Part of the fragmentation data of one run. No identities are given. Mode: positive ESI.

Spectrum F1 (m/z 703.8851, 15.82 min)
peak 231.8968 2681
peak 233.9281 4524
peak 283.1155 3826
peak 297.0877 3987
peak 309.0531 3403
peak 363.9150 4109
peak 365.0498 5967
peak 416.9281 3025
peak 419.9709 5034
peak 423.9284 4126
peak 426.1158 5142
peak 432.1473 2925
peak 460.0218 3586
peak 463.3649 2874
peak 503.1215 2527
peak 520.2091 3076
peak 531.2651 5913
peak 569.2054 10000
peak 569.5047 3247
peak 570.2702 3794
peak 600.3964 2878
peak 613.3066 4270
peak 644.2404 3381
peak 659.4002 3616
peak 672.5222 3198
peak 683.2836 6733
peak 685.2405 5005
peak 701.3335 9814

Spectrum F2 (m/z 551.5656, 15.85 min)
peak 214.0527 1456
peak 271.0533 2133
peak 295.9285 2198
peak 298.3233 8584
peak 308.0535 1586
peak 320.9595 1276
peak 339.1783 2166
peak 340.0552 3064
peak 343.0343 1683
peak 357.0232 1659
peak 367.9904 3032
peak 394.0536 2998
peak 419.1467 1680
peak 460.1160 1768
peak 462.2648 1946
peak 463.2864 10000
peak 468.1469 1281
peak 469.0232 2563
peak 473.2109 2255
peak 473.3979 3213
peak 494.1778 2096
peak 495.0534 3782
peak 505.0226 2222
peak 507.2030 1787
peak 523.2732 1742
peak 531.3135 3269
peak 535.2223 3489
peak 549.4269 3206

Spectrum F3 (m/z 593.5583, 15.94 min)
peak 238.9591 968
peak 242.9907 1757
peak 260.9599 2430
peak 261.2775 3152
peak 313.0262 1793
peak 313.2171 1522
peak 330.8650 1142
peak 334.8029 2303
peak 335.0767 2159
peak 337.0923 8477
peak 363.0285 3584
peak 384.1788 2920
peak 387.3013 947
peak 445.2097 5698
peak 447.9630 3787
peak 461.2083 3167
peak 468.9281 2129
peak 482.2108 3296
peak 493.3362 2646
peak 509.0950 3870
peak 519.1160 2842
peak 546.1782 1438
peak 573.2957 2820
peak 574.2836 10000
peak 575.3374 1479
peak 576.2717 2729
peak 591.3082 2340
peak 591.6178 5044

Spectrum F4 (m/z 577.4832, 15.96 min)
peak 276.9788 1041
peak 278.9277 1150
peak 284.1486 2119
peak 311.0096 1879
peak 313.0841 1115
peak 319.2406 1039
peak 323.0027 1285
peak 361.7735 1547
peak 374.9902 973
peak 385.1785 2629
peak 417.9597 1447
peak 419.2095 1398
peak 433.1976 1635
peak 441.8969 1912
peak 445.1433 1063
peak 446.9342 1881
peak 447.1412 2134
peak 450.1778 947
peak 462.2094 1068
peak 508.3156 2688
peak 530.9980 1664
peak 557.2570 1785
peak 558.3531 3828
peak 558.8365 1353
peak 559.3044 8384
peak 560.2665 5322
peak 561.4626 933
peak 575.3547 10000

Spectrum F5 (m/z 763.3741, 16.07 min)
peak 561.1611 553
peak 680.8977 1124
peak 681.3899 10000
peak 682.4175 4036
peak 683.3594 1146
peak 703.4705 236

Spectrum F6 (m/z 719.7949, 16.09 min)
peak 268.9600 833
peak 281.1993 1942
peak 282.3029 1450
peak 283.0266 2717
peak 319.2093 1931
peak 360.8657 982
peak 431.0217 1865
peak 443.1155 1398
peak 463.1736 1127
peak 496.8980 1313
peak 504.2379 882
peak 505.0538 806
peak 532.3354 2369
peak 537.3667 2866
peak 545.4282 1552
peak 559.3118 1451
peak 561.2708 735
peak 582.3970 1272
peak 631.3031 1530
peak 634.2801 2820
peak 643.3660 718
peak 650.3457 885
peak 650.5590 851
peak 672.2983 6050
peak 673.4054 10000
peak 674.3092 1978
peak 675.4811 719
peak 700.6157 1598

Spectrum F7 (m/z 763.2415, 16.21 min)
peak 250.0841 500
peak 283.0861 970
peak 304.6917 536
peak 304.8369 465
peak 330.8990 638
peak 392.8664 923
peak 411.9906 930
peak 419.4628 970
peak 442.0844 1021
peak 498.2720 812
peak 549.2406 953
peak 561.1880 1696
peak 581.3031 1283
peak 601.6178 841
peak 621.4889 532
peak 663.3890 1737
peak 664.9297 434
peak 665.4484 646
peak 680.6780 1370
peak 681.2536 1508
peak 681.5219 2350
peak 682.4232 10000
peak 683.1844 1198
peak 683.4112 1765
peak 694.8364 491
peak 703.3343 759
peak 715.5222 920
peak 760.6396 549

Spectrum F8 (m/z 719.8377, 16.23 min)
peak 254.0842 2961
peak 281.0609 1621
peak 281.2636 4912
peak 349.0215 1874
peak 375.0836 1534
peak 405.1154 2842
peak 429.0217 3293
peak 482.3030 2585
peak 519.1786 3408
peak 538.1213 4895
peak 560.2399 1899
peak 563.3365 2209
peak 566.6155 5400
peak 582.4279 1758
peak 635.8987 2864
peak 638.8559 1566
peak 640.3038 3730
peak 649.4572 2427
peak 659.1464 2081
peak 672.3132 10000
peak 675.4538 2423
peak 681.5221 3711
peak 699.0842 3064
peak 699.3740 1975
peak 700.5775 3804
peak 701.5786 6406
peak 702.4306 1720
peak 708.6470 7534

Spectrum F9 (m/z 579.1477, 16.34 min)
peak 210.8340 2435
peak 228.1463 1539
peak 243.1151 1744
peak 245.0213 1884
peak 281.0839 2495
peak 290.1151 1764
peak 298.7097 1650
peak 312.0828 1157
peak 330.9574 1110
peak 348.9892 1348
peak 376.2098 2671
peak 380.0842 6021
peak 387.1470 2383
peak 447.0541 1168
peak 450.0540 4004
peak 495.0530 2937
peak 498.4925 4895
peak 515.0539 1466
peak 516.0527 3335
peak 517.1456 1392
peak 534.1473 3176
peak 534.9270 1292
peak 543.1791 2098
peak 559.3970 3208
peak 560.2138 5273
peak 561.1473 1704
peak 562.5504 1266
peak 577.4268 10000

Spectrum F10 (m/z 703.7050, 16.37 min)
peak 218.9596 2097
peak 281.2720 1863
peak 283.0645 2205
peak 328.9906 2566
peak 343.8350 3682
peak 349.9910 5112
peak 352.2419 4897
peak 407.0920 2141
peak 418.9344 7886
peak 436.9592 2472
peak 485.1479 3445
peak 503.1450 10000
peak 529.1557 4199
peak 529.3348 2444
peak 569.1858 9746
peak 569.3532 7144
peak 570.3337 4146
peak 588.2722 1825
peak 626.3345 2445
peak 629.3032 4312
peak 655.5219 5205
peak 658.4280 3003
peak 665.3662 1857
peak 673.5538 2452
peak 684.5447 3784
peak 685.5227 8003
peak 701.2097 1907
peak 701.5767 2311

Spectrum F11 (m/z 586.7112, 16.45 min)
peak 474.1732 7842
peak 475.1811 2964
peak 530.2518 10000
peak 530.8981 213
peak 531.2270 2319

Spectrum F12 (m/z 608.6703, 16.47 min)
peak 199.2092 2744
peak 226.9589 5298
peak 255.1386 3772
peak 256.9981 3535
peak 316.0844 1808
peak 339.1171 1750
peak 351.1779 3047
peak 352.1156 3215
peak 362.9947 3843
peak 369.1784 4539
peak 373.0530 2820
peak 424.0841 1626
peak 471.2548 5479
peak 481.1779 1532
peak 492.1156 2230
peak 517.4611 2869
peak 545.2403 2578
peak 546.3655 3154
peak 549.1808 1655
peak 561.1470 2273
peak 562.3183 2937
peak 564.3264 6431
peak 590.4596 2024
peak 593.2406 2732
peak 605.4578 10000
peak 606.1467 2615
peak 606.3687 3855
peak 606.5452 2097

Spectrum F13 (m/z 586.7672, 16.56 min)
peak 220.9284 218
peak 302.9173 334
peak 335.0626 315
peak 371.0117 562
peak 474.1481 9834
peak 475.1353 3020
peak 475.3168 293
peak 530.2444 10000
peak 531.2355 2413
peak 531.7108 214

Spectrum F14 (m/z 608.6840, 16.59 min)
peak 184.9575 570
peak 218.9595 1914
peak 226.7661 1460
peak 244.9590 1606
peak 270.9590 1366
peak 279.0215 1013
peak 299.0842 927
peak 314.3033 2479
peak 337.2093 968
peak 354.8646 612
peak 431.2717 1123
peak 442.9204 2069
peak 455.2719 3303
peak 521.1467 845
peak 523.1586 2532
peak 523.8969 914
peak 525.2733 1321
peak 551.1776 881
peak 561.2726 2065
peak 572.3035 1968
peak 578.5221 1794
peak 589.2572 2311
peak 589.4960 2590
peak 590.5410 4111
peak 590.9931 1676
peak 591.4763 4194
peak 606.2954 10000
peak 606.5511 5859

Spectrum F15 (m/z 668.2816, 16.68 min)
peak 209.8967 881
peak 244.9282 692
peak 297.0845 978
peak 311.2523 1229
peak 391.0583 1505
peak 393.9953 925
peak 409.0840 752
peak 420.1158 784
peak 435.9281 1049
peak 463.1112 1302
peak 465.7408 944
peak 531.0856 903
peak 565.2089 798
peak 570.1161 923
peak 586.3530 6670
peak 587.2918 10000
peak 587.4924 879
peak 588.1473 909
peak 588.4316 812
peak 599.3971 1042
peak 607.3181 982
peak 611.4277 1388
peak 618.5533 1342
peak 625.4595 1103
peak 633.2097 709
peak 649.2418 1251
peak 652.0630 759
peak 666.4163 1584

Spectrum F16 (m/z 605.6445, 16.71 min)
peak 268.9650 2035
peak 269.2913 3293
peak 294.2093 3196
peak 334.9286 1616
peak 340.9875 2367
peak 350.8816 6289
peak 351.8785 2399
peak 352.1522 2876
peak 377.1374 6450
peak 404.3549 1871
peak 432.4592 1654
peak 441.0849 1578
peak 447.1325 4221
peak 475.3600 7290
peak 476.1470 2225
peak 483.2618 3730
peak 484.2169 3762
peak 508.4285 3291
peak 518.4839 4456
peak 523.2369 4673
peak 527.0850 2170
peak 546.1154 1780
peak 547.2407 2271
peak 559.2634 2477
peak 560.9323 4226
peak 585.8033 3118
peak 587.2749 3999
peak 603.3796 10000

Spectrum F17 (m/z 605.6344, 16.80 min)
peak 254.9677 6401
peak 255.1775 1854
peak 256.2226 1700
peak 269.1686 10000
peak 279.0528 2343
peak 304.8661 1388
peak 350.9445 2617
peak 365.1781 1304
peak 397.0841 1278
peak 436.9525 3213
peak 446.9607 1512
peak 447.1850 1373
peak 464.7742 2195
peak 466.9595 1536
peak 475.1422 3765
peak 476.1157 1790
peak 483.1895 3000
peak 484.3341 2905
peak 517.3757 4644
peak 518.2090 2610
peak 539.3680 1616
peak 544.6160 1241
peak 546.3647 1158
peak 561.0883 2866
peak 569.2963 1791
peak 586.5221 1123
peak 587.2811 1320
peak 588.3391 1530

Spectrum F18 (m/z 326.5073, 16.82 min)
peak 186.1478 10000
peak 187.0793 1874

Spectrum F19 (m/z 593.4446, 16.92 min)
peak 169.0844 1400
peak 259.2091 2079
peak 265.2729 1569
peak 308.8655 6963
peak 309.1279 4343
peak 313.2089 3276
peak 327.1161 2310
peak 329.1143 1033
peak 338.9401 7871
peak 340.1781 2920
peak 388.6777 2634
peak 394.9502 2522
peak 414.0221 10000
peak 435.0203 1250
peak 457.7087 1637
peak 461.1686 2942
peak 464.2094 3167
peak 475.9900 1015
peak 477.1801 3132
peak 509.0597 4268
peak 524.6480 3440
peak 547.1786 1650
peak 559.3911 9512
peak 574.2137 3381
peak 574.5853 7578
peak 574.8214 1350
peak 575.2718 1445
peak 591.3351 1008

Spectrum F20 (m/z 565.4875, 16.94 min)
peak 220.8058 3320
peak 251.1159 6714
peak 284.2718 3848
peak 311.1155 10000
peak 312.2408 6465
peak 323.2097 3909
peak 338.0531 4314
peak 340.2112 3425
peak 351.7718 4368
peak 390.9908 5806
peak 404.9313 4065
peak 419.0530 7437
peak 433.0784 5034
peak 436.3336 3076
peak 438.1917 9561
peak 442.8975 3115
peak 462.2096 3894
peak 463.2352 4387
peak 475.3657 4768
peak 481.9249 4526
peak 493.2666 5498
peak 517.4280 4941
peak 521.3284 6743
peak 521.8346 8408
peak 545.2408 9526
peak 546.3676 5845
peak 548.6157 9209
peak 557.6501 4285

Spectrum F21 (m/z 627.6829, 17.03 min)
peak 258.9304 3169
peak 306.9278 4287
peak 308.0529 1976
peak 313.0562 2649
peak 370.2403 2052
peak 372.2090 1951
peak 374.9301 2374
peak 414.9656 7217
peak 420.0843 3340
peak 435.1476 2510
peak 443.0845 2135
peak 456.0227 2195
peak 467.0578 2185
peak 519.5216 3167
peak 527.9910 5088
peak 537.4596 2006
peak 541.2743 3396
peak 542.3507 4324
peak 543.3076 2460
peak 544.1469 5132
peak 559.1802 4053
peak 560.4586 2231
peak 568.5965 2012
peak 585.3566 9917
peak 586.3074 2158
peak 609.0249 2759
peak 610.0853 4062
peak 625.4152 10000

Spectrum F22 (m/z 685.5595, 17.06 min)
peak 354.9220 684
peak 356.9053 540
peak 358.7785 771
peak 371.7191 617
peak 402.9639 352
peak 427.0860 396
peak 428.8189 3513
peak 429.8745 945
peak 430.8915 653
peak 466.2096 351
peak 514.2095 421
peak 556.1494 391
peak 605.3968 418
peak 612.3342 378
peak 617.4714 560
peak 618.4678 341
peak 631.4907 413
peak 639.0217 352
peak 640.3676 1015
peak 648.6478 341
peak 662.1784 498
peak 666.5959 10000
peak 666.7929 1523
peak 667.3051 494
peak 667.6020 2668
peak 667.8608 765
peak 668.5908 1174
peak 680.5847 344

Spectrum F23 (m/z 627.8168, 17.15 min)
peak 222.9593 3511
peak 228.8028 5024
peak 238.9907 3750
peak 282.3026 2095
peak 309.0839 4014
peak 331.0219 4165
peak 372.2725 5469
peak 372.9592 8315
peak 376.1155 4062
peak 384.1469 6724
peak 415.0508 8384
peak 415.2735 3062
peak 439.0842 5337
peak 446.3962 2142
peak 469.0521 2130
peak 499.0222 4490
peak 506.2407 10000
peak 569.3655 3198
peak 570.5533 7231
peak 580.1783 3469
peak 580.5155 8530
peak 585.5753 9985
peak 586.3355 9863
peak 593.3963 2734
peak 609.2722 2306
peak 609.5886 3430
peak 610.3544 7168
peak 625.1704 6309

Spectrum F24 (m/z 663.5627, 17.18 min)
peak 232.8967 597
peak 269.1117 880
peak 336.0551 1820
peak 406.9907 898
peak 407.9590 599
peak 411.2803 800
peak 449.0329 828
peak 486.1782 673
peak 495.2070 5317
peak 496.0860 2094
peak 498.5533 749
peak 525.1477 696
peak 543.2770 681
peak 549.2655 3049
peak 550.3054 1018
peak 551.1890 10000
peak 551.8256 1774
peak 552.2557 4934
peak 583.3278 864
peak 607.3123 9375
peak 608.1477 1749
peak 608.3700 2375
peak 618.3339 820
peak 643.5426 1603
peak 643.8819 1288
peak 645.9855 599
peak 646.6909 771
peak 647.3876 1267

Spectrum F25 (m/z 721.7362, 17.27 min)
peak 255.1782 374
peak 283.1472 790
peak 351.2560 369
peak 377.7505 507
peak 387.6780 437
peak 397.0887 10000
peak 397.8692 1077
peak 398.1481 569
peak 400.9594 606
peak 517.2090 519
peak 547.9592 627
peak 557.0851 576
peak 564.3033 571
peak 577.5192 1208
peak 578.4937 2225
peak 579.4591 1838
peak 617.1775 417
peak 621.3276 818
peak 637.3339 684
peak 640.1646 426
peak 647.7092 827
peak 674.3658 637
peak 676.3347 456
peak 677.5220 441
peak 687.3965 590
peak 703.1919 547
peak 706.3819 576
peak 711.8098 897

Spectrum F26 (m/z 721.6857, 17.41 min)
peak 313.0844 2424
peak 391.1469 3794
peak 397.1254 10000
peak 397.9597 3252
peak 398.2066 3474
peak 410.0340 4900
peak 413.0842 1969
peak 444.6618 2693
peak 577.5225 5396
peak 578.4276 5405
peak 578.6212 3225
peak 579.4576 2067
peak 580.4675 3655
peak 619.1781 2817
peak 635.0273 1864
peak 640.1089 3445
peak 640.3417 5435
peak 673.9284 2374
peak 676.3664 2256
peak 683.7406 2169
peak 684.4282 3022
peak 685.1160 1791
peak 699.9604 1926
peak 701.6157 2052
peak 703.4301 4563
peak 704.6665 2888
peak 705.4094 2991
peak 719.5535 2198

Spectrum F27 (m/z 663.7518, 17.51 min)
peak 310.8965 221
peak 334.3343 326
peak 336.0531 693
peak 409.2411 251
peak 495.0343 1978
peak 495.2666 390
peak 495.9883 1021
peak 549.1035 691
peak 551.1941 5806
peak 552.2134 1134
peak 607.2905 10000
peak 608.3588 2295
peak 619.1778 215
peak 643.6339 576
peak 645.4904 234
peak 647.5845 269

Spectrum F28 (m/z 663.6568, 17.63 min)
peak 335.9094 239
peak 336.9774 458
peak 439.8969 305
peak 449.0891 756
peak 494.0499 429
peak 495.0653 4375
peak 496.1843 1111
peak 510.2489 333
peak 523.3816 393
peak 549.1459 530
peak 549.3786 509
peak 551.1729 10000
peak 551.5410 1097
peak 552.2040 2076
peak 554.4294 283
peak 573.9908 290
peak 605.3652 470
peak 607.2411 7100
peak 607.3510 1061
peak 607.7076 1228
peak 608.2067 2101
peak 608.4341 1685
peak 622.7097 316
peak 642.4905 398
peak 643.6591 461
peak 644.6815 266
peak 645.7546 656
peak 647.2124 544

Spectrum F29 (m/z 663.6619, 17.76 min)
peak 311.1827 266
peak 335.9837 667
peak 390.9922 282
peak 439.9901 224
peak 449.0260 368
peak 495.1506 2303
peak 496.1190 1742
peak 496.3090 263
peak 501.4909 222
peak 549.3579 602
peak 550.1616 383
peak 551.2281 8022
peak 552.1573 2065
peak 552.4001 447
peak 587.5527 220
peak 605.9642 371
peak 606.9014 201
peak 607.2931 10000
peak 607.6668 958
peak 608.3135 2888
peak 645.9911 330

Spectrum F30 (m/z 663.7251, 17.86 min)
peak 332.0252 936
peak 335.0528 448
peak 336.0130 1896
peak 336.9905 298
peak 439.8966 360
peak 495.1693 3457
peak 495.7717 433
peak 496.0694 360
peak 523.3346 512
peak 549.2710 305
peak 551.2189 8599
peak 552.2081 1989
peak 564.0840 331
peak 592.1151 222
peak 599.8975 269
peak 607.2985 10000
peak 607.9275 748
peak 608.2723 4055
peak 609.0873 260
peak 616.8662 296
peak 617.3655 798
peak 641.1788 444
peak 647.2767 728
peak 647.4064 418

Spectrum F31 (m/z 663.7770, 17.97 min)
peak 237.8031 221
peak 280.1470 391
peak 296.3350 338
peak 335.9960 620
peak 336.8736 430
peak 371.1467 245
peak 440.1464 277
peak 495.1461 1909
peak 496.0396 1604
peak 496.9880 527
peak 543.3265 250
peak 549.1128 840
peak 550.3908 800
peak 551.2454 10000
peak 552.1176 2203
peak 552.2527 845
peak 555.3340 237
peak 581.3345 339
peak 596.0861 241
peak 607.3123 8521
peak 608.2744 1674
peak 608.5693 345
peak 622.1781 236
peak 624.1528 272
peak 625.8029 854
peak 644.9711 262
peak 647.3171 1564
peak 660.7402 229

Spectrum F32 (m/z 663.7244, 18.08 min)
peak 259.8653 236
peak 308.0226 320
peak 335.2406 573
peak 335.9520 551
peak 353.8655 216
peak 383.9913 219
peak 473.3973 351
peak 495.0615 3828
peak 496.1590 2422
peak 544.3966 289
peak 549.1682 717
peak 550.8405 441
peak 551.2175 10000
peak 551.5366 240
peak 551.9298 529
peak 552.2167 2178
peak 562.3666 367
peak 565.2717 353
peak 586.7722 264
peak 606.8347 248
peak 607.2556 5923
peak 607.7559 249
peak 608.3016 3921
peak 615.8658 291
peak 616.9286 275
peak 647.4232 228
peak 648.4875 323
peak 654.4901 246

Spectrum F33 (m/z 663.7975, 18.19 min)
peak 218.0221 374
peak 244.0221 364
peak 495.1599 3884
peak 496.0276 3027
peak 496.3214 231
peak 505.1631 371
peak 549.2721 481
peak 550.0216 514
peak 551.2190 10000
peak 551.7084 457
peak 552.1631 2720
peak 552.3891 696
peak 585.4677 247
peak 586.7717 1492
peak 604.2123 292
peak 607.3052 9531
peak 607.5081 1321
peak 608.2880 3379
peak 608.8068 252
peak 617.1779 358
peak 626.4345 290
peak 634.0093 235
peak 644.1807 626
peak 647.3243 955
peak 648.3358 834

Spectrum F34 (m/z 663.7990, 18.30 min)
peak 313.7715 374
peak 319.8657 347
peak 331.9282 579
peak 333.9902 738
peak 335.9190 706
peak 336.1222 451
peak 394.2612 549
peak 405.0843 638
peak 473.6780 978
peak 495.1502 5220
peak 496.1199 2189
peak 511.4473 445
peak 523.2720 547
peak 550.6190 480
peak 551.2424 10000
peak 552.2657 2081
peak 553.0542 847
peak 579.9592 707
peak 593.2406 754
peak 607.3157 7954
peak 607.6642 403
peak 608.2780 3145
peak 610.7404 723
peak 624.5543 807
peak 636.3671 391
peak 643.9697 431
peak 647.2911 362
peak 648.3029 698

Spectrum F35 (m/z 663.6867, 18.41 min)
peak 336.9899 260
peak 495.1862 3989
peak 496.1058 1030
peak 549.1208 370
peak 551.1831 10000
peak 551.8195 891
peak 552.1978 3105
peak 580.9593 638
peak 602.1786 898
peak 606.8336 485
peak 607.3102 5796
peak 607.5608 839
peak 608.4058 972
peak 622.6113 379
peak 643.9586 227
peak 647.3936 817

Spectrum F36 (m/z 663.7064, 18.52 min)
peak 227.8972 450
peak 281.9274 367
peak 334.0546 1102
peak 336.9285 578
peak 357.9283 664
peak 385.4283 393
peak 492.9617 1017
peak 495.1678 2891
peak 496.0259 1381
peak 551.2227 5117
peak 551.8203 1209
peak 552.1733 3469
peak 586.9906 274
peak 606.0529 208
peak 607.3662 10000
peak 607.7906 325
peak 608.1993 3250
peak 608.3823 418
peak 617.1777 379
peak 632.8659 625
peak 637.2719 712
peak 647.2879 524
peak 647.4993 745
peak 648.3349 426

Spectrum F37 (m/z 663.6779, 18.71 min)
peak 249.8963 214
peak 336.0355 610
peak 465.9593 218
peak 495.2222 1830
peak 496.1322 1216
peak 526.1774 215
peak 551.1904 10000
peak 551.6320 284
peak 552.1121 802
peak 561.6781 240
peak 575.2086 215
peak 580.9287 214
peak 599.8031 1041
peak 607.3556 4092
peak 608.3828 3076
peak 617.4581 216
peak 632.0645 217
peak 647.2429 609
peak 648.3972 227

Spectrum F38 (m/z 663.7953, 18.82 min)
peak 266.8032 758
peak 279.9281 1676
peak 331.9227 1035
peak 335.9333 956
peak 419.1146 238
peak 494.4593 924
peak 495.0273 1204
peak 495.1947 800
peak 495.5596 286
peak 496.2364 1345
peak 550.8373 381
peak 551.2019 10000
peak 552.2032 3330
peak 602.8977 510
peak 606.8660 545
peak 607.3694 4592
peak 608.2976 1732
peak 615.8966 234
peak 644.7715 401
peak 647.4589 438
peak 652.9906 344
peak 662.2453 231

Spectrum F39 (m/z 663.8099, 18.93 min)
peak 307.9592 376
peak 331.8972 1282
peak 333.0211 287
peak 333.9396 679
peak 335.0532 302
peak 335.9590 334
peak 338.1477 842
peak 451.0215 275
peak 491.4284 468
peak 492.0227 1259
peak 495.0940 2966
peak 496.0597 1451
peak 539.3735 759
peak 550.7101 381
peak 551.1753 10000
peak 551.4942 997
peak 552.2454 3618
peak 603.5215 261
peak 606.8071 303
peak 607.3004 9531
peak 607.7734 1152
peak 608.2952 1968

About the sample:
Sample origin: Fungi
Acquired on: amaZon X
Preparation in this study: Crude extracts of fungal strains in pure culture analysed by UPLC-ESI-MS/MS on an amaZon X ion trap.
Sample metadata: material: crude extract of pure fungal culture; method: UPLC-ESI-MS/MS, amaZon X; setting: root endosphere isolate
Dataset: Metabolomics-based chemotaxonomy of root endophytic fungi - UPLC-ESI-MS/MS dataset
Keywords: Endophytes, Fungi
Accession: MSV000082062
